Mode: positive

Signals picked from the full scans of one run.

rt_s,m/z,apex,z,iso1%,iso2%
44,282.016,4.2e3,-,-,-
44,112.978,3.0e3,-,-,-
45,258.946,3.1e3,-,-,-
45,165.048,3.0e3,2,20,-
45,173.000,3.7e3,-,-,-
46,185.560,3.4e3,-,-,-
46,290.945,5.2e3,-,-,-
47,204.046,3.5e3,-,-,-
47,118.123,6.7e3,-,-,-
47,206.048,6.3e3,-,-,-
47,158.961,5.4e3,-,-,-
48,258.130,4.5e3,-,-,-
48,236.995,4.3e3,-,-,-
48,249.052,3.9e3,-,-,-
48,232.048,3.5e3,-,-,-
49,345.000,3.6e3,-,-,-
49,247.041,3.2e3,-,-,-
49,346.018,1.2e4,-,-,-
49,347.039,9.3e3,-,-,-
49,196.987,6.7e3,-,-,-
49,397.005,4.7e3,1,24,69
49,313.051,2.2e4,1,22,15
49,388.067,7.9e3,-,-,-
49,412.982,7.8e3,-,-,-
49,213.512,4.0e3,-,-,-
49,245.083,3.5e3,-,-,-
50,210.019,7.4e3,-,-,-
50,192.009,6.6e3,-,-,-
50,181.025,5.4e3,-,-,-
50,590.091,3.9e3,1,21,-
50,277.032,3.7e3,-,-,-
50,171.535,2.0e4,-,-,-
50,162.530,1.2e4,-,-,-
50,180.539,5.6e3,-,-,-
50,263.131,3.9e3,-,-,-
50,380.996,8.6e3,-,-,-
50,573.098,7.7e3,1,25,-
50,152.056,5.8e3,-,-,-
50,625.065,3.7e3,1,37,-
51,264.051,1.4e4,2,22,-
51,386.083,5.4e3,2,31,-
51,405.057,1.3e4,1,11,6
51,251.084,1.1e4,1,11,-
51,342.039,5.9e3,2,26,-
51,485.002,4.6e3,-,-,-
51,201.031,4.4e3,2,17,-
51,527.091,3.9e3,1,18,-
51,590.083,3.7e3,-,-,-
51,405.560,3.1e3,2,48,-
51,645.116,3.0e3,-,-,-
51,385.075,1.0e4,-,-,-
51,213.124,5.4e3,-,-,-
51,683.067,3.7e3,-,-,-
51,451.547,3.0e3,2,31,-
51,156.981,1.9e4,-,-,-
51,198.008,1.3e4,-,-,-
51,275.009,1.3e4,-,-,-
51,464.095,1.2e4,1,18,-
51,283.027,8.3e3,-,-,-
51,200.041,7.6e3,-,-,-
51,557.022,4.9e3,1,24,-
51,337.046,4.2e3,-,-,-
51,536.970,3.6e3,-,-,-
51,620.070,3.6e3,1,30,-
51,562.067,3.3e3,1,48,-
51,417.021,3.1e3,-,-,-
52,296.066,3.4e3,-,-,-
52,338.056,2.0e4,1,14,-
52,204.063,1.5e4,-,-,-
52,118.066,7.4e3,-,-,-
52,286.937,4.6e3,-,-,-
52,306.155,4.0e3,1,18,-
52,91.054,2.3e4,1,7,-
52,121.064,6.6e3,-,-,-
52,366.116,5.0e3,1,18,-
52,260.199,4.6e3,-,-,-
53,344.133,1.7e4,1,16,-
53,317.999,6.8e3,1,12,-
53,250.054,4.0e3,-,-,-
53,349.987,4.0e3,-,-,-
54,158.964,5.0e3,-,-,-
54,294.181,6.9e3,1,15,-
55,189.008,3.9e3,-,-,-
56,216.056,2.3e4,1,8,-
56,132.102,1.9e4,1,9,-
56,86.097,1.7e4,1,6,-
56,233.046,3.3e3,-,-,-
56,200.077,3.0e3,-,-,-
56,275.090,4.5e3,-,-,-
56,300.008,4.4e3,-,-,-
56,205.064,5.0e3,-,-,-
56,236.995,3.1e3,-,-,-
57,204.049,3.5e3,-,-,-
57,232.927,4.7e3,-,-,-
57,236.992,3.5e3,-,-,-
58,220.026,9.3e3,-,-,-
58,139.990,3.8e3,-,-,-
58,274.965,3.1e3,-,-,-
58,203.041,1.6e4,-,-,-
58,236.073,1.5e4,-,-,-
58,257.979,9.2e3,-,-,-
58,118.123,6.5e3,-,-,-
58,258.130,3.5e3,-,-,-
58,274.968,3.1e3,-,-,-
58,272.936,3.1e3,-,-,-
58,233.115,6.3e3,-,-,-
58,218.151,5.4e3,-,-,-
58,176.038,4.2e3,-,-,-
59,204.134,5.9e3,-,-,-
60,260.199,1.4e4,-,-,-
60,300.008,8.4e3,-,-,-
60,268.020,4.9e3,-,-,-
60,318.020,4.3e3,-,-,-
60,317.115,4.2e3,-,-,-
60,286.030,3.4e3,-,-,-
60,323.126,3.0e3,-,-,-
61,347.149,2.3e4,1,16,4
61,432.239,2.2e4,1,17,-
61,319.155,1.5e4,-,-,-
61,470.185,1.5e4,1,13,-
61,446.131,1.0e4,-,-,-
61,399.113,9.4e3,1,12,-
61,234.065,9.3e3,-,-,-
61,200.076,8.9e3,-,-,-
61,233.046,7.7e3,-,-,-
61,360.179,7.6e3,1,20,-
61,229.087,6.2e3,-,-,-
61,364.140,6.1e3,1,14,-
61,327.054,5.5e3,-,-,-
61,232.029,5.4e3,-,-,-
61,454.215,4.4e3,-,-,-
61,259.114,4.2e3,-,-,-
61,331.171,4.1e3,-,-,-
61,488.193,3.9e3,1,18,-
61,343.064,3.7e3,-,-,-
61,416.258,3.4e3,1,29,-
61,468.114,3.4e3,1,16,-
61,462.197,3.3e3,2,52,-
61,275.090,1.3e4,-,-,-
61,242.543,6.2e3,-,-,-
61,403.105,3.6e3,-,-,-
61,516.190,3.4e3,1,21,-
61,387.127,3.1e3,-,-,-
61,238.039,3.0e3,-,-,-
61,88.953,2.3e4,-,-,-
61,198.942,1.6e4,-,-,-
61,141.001,1.6e4,-,-,-
61,77.040,1.3e4,-,-,-
61,231.910,9.8e3,-,-,-
61,151.034,7.6e3,-,-,-
61,101.950,3.0e3,-,-,-
61,463.197,2.9e3,-,-,-
62,359.042,5.9e3,-,-,-
62,386.129,4.4e3,-,-,-
63,170.066,7.4e3,2,17,-
63,136.062,5.3e3,-,-,-
63,310.058,9.7e3,-,-,-
63,292.048,8.0e3,-,-,-
64,339.080,6.5e3,-,-,-
64,288.200,3.4e3,1,15,-
64,250.080,3.0e3,-,-,-
64,254.997,4.6e3,-,-,-
64,272.933,3.2e3,-,-,-
64,257.979,1.1e4,-,-,-
64,265.023,3.8e3,-,-,-
65,261.143,1.1e4,-,-,-
65,255.945,9.8e3,-,-,-
65,165.047,4.0e3,-,-,-
66,189.008,3.7e3,-,-,-
67,203.041,1.6e4,-,-,-
67,236.992,3.3e3,-,-,-
67,279.092,6.2e3,-,-,-
68,236.073,1.7e4,-,-,-
69,255.000,4.2e3,-,-,-
69,274.968,4.0e3,-,-,-
69,204.048,3.8e3,-,-,-
69,130.967,1.1e4,-,-,-
69,274.965,4.0e3,-,-,-
71,316.136,1.6e4,1,13,-
71,395.097,5.9e3,1,17,-
71,139.987,4.2e3,-,-,-
71,154.050,3.6e3,-,-,-
71,230.138,2.3e4,1,12,-
71,378.105,8.7e3,-,-,-
71,248.149,5.8e3,-,-,-
71,264.144,4.8e3,-,-,-
71,159.074,6.4e3,-,-,-
71,231.907,3.8e3,-,-,-
71,430.071,3.6e3,1,14,-
73,239.966,3.8e3,-,-,-
73,158.961,6.0e3,-,-,-
74,288.204,6.6e3,-,-,-
74,236.070,1.9e4,-,-,-
74,141.959,1.9e4,-,-,-
74,236.073,2.0e4,-,-,-
75,290.086,8.9e3,1,13,-
77,223.032,6.1e3,2,18,-
78,159.067,4.5e3,-,-,-
78,445.053,4.3e3,-,-,-
78,370.052,3.4e3,1,14,-
78,205.021,3.7e3,2,22,-
79,228.124,3.3e3,-,-,-
79,246.135,1.5e4,-,-,-
79,159.064,4.6e3,-,-,-
79,255.000,4.4e3,-,-,-
79,264.144,7.4e3,1,12,-
80,279.092,5.2e3,-,-,-
80,110.008,1.6e4,-,-,-
82,291.964,3.3e3,-,-,-
82,257.979,1.4e4,-,-,-
83,308.956,3.1e3,-,-,-
83,279.910,3.0e3,-,-,-
83,231.907,4.6e3,-,-,-
84,272.936,4.5e3,-,-,-
84,274.965,4.9e3,-,-,-
85,274.968,4.4e3,-,-,-
89,306.082,5.3e3,-,-,-
89,388.042,5.9e3,-,-,-
89,234.028,3.4e3,-,-,-
89,421.023,3.1e3,-,-,-
90,412.077,2.3e4,1,26,-
90,574.161,4.6e3,-,-,-
90,229.155,4.1e3,-,-,-
90,673.085,3.5e3,1,29,-
90,152.056,2.2e4,-,-,-
90,371.051,2.0e4,1,14,-
90,119.035,1.6e4,-,-,-
90,482.996,1.1e4,-,-,-
90,309.042,8.3e3,-,-,-
90,370.030,8.2e3,-,-,-
90,205.021,7.0e3,-,-,-
90,559.576,6.8e3,-,-,-
90,222.040,6.2e3,-,-,-
90,156.019,3.6e3,-,-,-
90,543.173,3.6e3,1,24,-
90,159.027,2.0e4,-,-,-
90,621.119,1.7e4,1,30,8
90,429.067,1.6e4,-,-,-
90,638.111,1.5e4,1,20,5
90,237.989,8.3e3,-,-,-
90,154.021,7.8e3,2,16,-
90,396.099,5.9e3,1,31,19
90,369.013,5.2e3,-,-,-
90,216.020,4.5e3,-,-,-
90,183.540,3.7e3,-,-,-
90,556.144,3.1e3,2,58,-
91,269.089,1.2e4,-,-,-
91,193.003,1.2e4,1,6,-
91,337.063,6.9e3,-,-,-
91,499.989,4.1e3,-,-,-
91,422.603,3.3e3,-,-,-
91,501.006,3.1e3,-,-,-
91,88.954,2.3e4,-,-,-
91,198.940,1.2e4,-,-,-
91,188.920,1.2e4,-,-,-
91,285.102,1.2e4,-,-,-
91,88.023,1.1e4,-,-,-
91,318.877,1.0e4,-,-,-
91,77.039,1.0e4,-,-,-
91,163.027,8.9e3,-,-,-
91,100.112,8.6e3,-,-,-
91,280.096,7.7e3,-,-,-
91,231.908,7.3e3,-,-,-
91,350.833,6.8e3,-,-,-
91,288.063,6.7e3,-,-,-
91,467.020,4.6e3,-,-,-
91,228.935,3.3e3,-,-,-
91,427.997,3.2e3,-,-,-
92,621.124,6.6e3,-,-,-
92,258.130,4.5e3,-,-,-
97,236.992,3.0e3,-,-,-
98,274.968,4.6e3,-,-,-
100,274.965,4.9e3,-,-,-
101,244.155,2.3e4,1,12,-
101,215.093,6.4e3,-,-,-
101,173.078,6.2e3,-,-,-
101,289.926,6.0e3,-,-,-
101,150.054,3.5e3,-,-,-
102,308.956,3.8e3,-,-,-
102,325.919,3.6e3,-,-,-
102,357.079,3.7e3,1,18,-
103,159.969,1.5e4,-,-,-
103,162.008,5.8e3,-,-,-
103,338.949,3.8e3,-,-,-
103,282.903,3.0e3,-,-,-
103,118.123,1.1e4,-,-,-
103,108.537,5.4e3,-,-,-
103,257.979,1.5e4,-,-,-
103,130.017,4.2e3,-,-,-
103,147.990,3.4e3,-,-,-
104,236.070,1.9e4,-,-,-
104,160.987,1.8e4,-,-,-
104,290.944,1.4e4,-,-,-
104,79.019,1.3e4,-,-,-
104,254.997,5.7e3,-,-,-
104,185.559,4.2e3,-,-,-
104,263.928,3.1e3,-,-,-
104,204.045,4.6e3,1,21,-
104,173.000,3.9e3,-,-,-
104,290.086,3.2e3,-,-,-
104,258.979,3.2e3,-,-,-
104,187.057,1.5e4,-,-,-
104,218.151,7.8e3,-,-,-
105,220.023,1.5e4,-,-,-
105,145.001,5.5e3,-,-,-
106,134.118,2.2e4,1,7,-
106,250.080,4.1e3,-,-,-
106,247.170,3.4e3,-,-,-
106,274.968,4.9e3,-,-,-
106,247.167,3.6e3,-,-,-
106,275.987,3.4e3,-,-,-
107,277.100,3.7e3,-,-,-
107,159.027,6.8e3,-,-,-
107,309.049,5.1e3,-,-,-
107,277.103,3.9e3,-,-,-
107,198.942,3.4e3,-,-,-
107,275.077,1.8e4,-,-,-
107,220.023,1.3e4,-,-,-
107,286.127,3.5e3,-,-,-
108,920.275,5.6e3,2,73,-
108,431.142,4.2e3,1,17,-
109,453.123,5.0e3,1,23,-
109,258.130,4.3e3,-,-,-
110,182.985,3.1e3,-,-,-
110,297.109,8.9e3,-,-,-
111,192.066,8.9e3,-,-,-
111,279.096,6.6e3,-,-,-
111,158.962,5.6e3,-,-,-
111,146.060,4.9e3,-,-,-
111,209.092,4.9e3,-,-,-
111,220.023,1.1e4,-,-,-
111,167.013,1.0e4,-,-,-
111,231.907,4.4e3,-,-,-
111,308.955,3.1e3,-,-,-
111,444.210,3.0e3,1,28,-
112,136.062,8.7e3,-,-,-
112,478.107,5.7e3,1,19,-
112,346.032,5.5e3,2,30,-
112,630.080,4.8e3,-,-,-
112,345.222,4.8e3,1,19,-
112,542.067,4.8e3,1,22,-
112,355.037,4.5e3,2,25,-
112,327.061,4.4e3,-,-,-
112,112.050,3.7e3,-,-,-
112,653.115,3.1e3,1,29,-
113,268.103,4.1e3,1,14,-
113,314.184,1.5e4,1,17,-
113,275.175,1.1e4,-,-,-
113,236.992,8.5e3,-,-,-
113,258.133,4.1e3,-,-,-
113,247.167,3.5e3,1,16,-
113,147.039,3.0e3,-,-,-
113,369.036,1.4e4,-,-,-
113,285.083,7.6e3,1,13,-
113,550.119,6.8e3,1,20,-
113,323.039,5.6e3,-,-,-
113,255.003,4.5e3,-,-,-
113,387.045,4.4e3,-,-,-
113,124.086,3.3e3,-,-,-
113,252.110,3.3e3,-,-,-
113,294.537,3.3e3,-,-,-
113,428.074,3.3e3,-,-,-
114,464.081,1.8e4,1,16,-
114,310.174,4.4e3,1,19,-
114,502.030,3.2e3,1,22,-
114,267.136,5.5e3,-,-,-
114,254.161,4.0e3,-,-,-
114,204.035,1.5e4,1,9,-
114,263.071,1.2e4,1,13,-
114,375.224,3.8e3,-,-,-
114,266.010,3.7e3,-,-,-
114,210.051,3.5e3,-,-,-
114,393.026,3.2e3,-,-,-
115,102.047,2.4e4,-,-,-
115,91.054,1.9e4,1,8,-
115,572.138,1.8e4,1,26,6
115,267.029,1.8e4,-,-,-
115,119.073,1.6e4,-,-,-
115,333.991,1.5e4,1,11,-
115,246.206,1.5e4,-,-,-
115,131.050,1.4e4,-,-,-
115,234.059,1.2e4,1,22,-
115,302.003,1.1e4,1,12,6
115,453.064,1.1e4,1,18,-
115,93.070,1.0e4,1,10,-
115,188.068,9.1e3,-,-,-
115,77.038,8.6e3,-,-,-
115,391.095,8.5e3,-,-,-
115,534.188,8.1e3,1,29,-
115,120.870,7.7e3,-,-,-
115,245.061,7.3e3,1,12,-
115,286.574,6.3e3,2,28,-
115,388.086,6.0e3,2,41,-
115,117.057,5.2e3,-,-,-
115,272.021,5.1e3,-,-,-
115,233.552,5.0e3,-,-,-
115,467.087,4.9e3,-,-,-
115,385.085,3.5e3,-,-,-
115,556.167,3.2e3,-,-,-
115,518.213,2.9e3,1,31,-
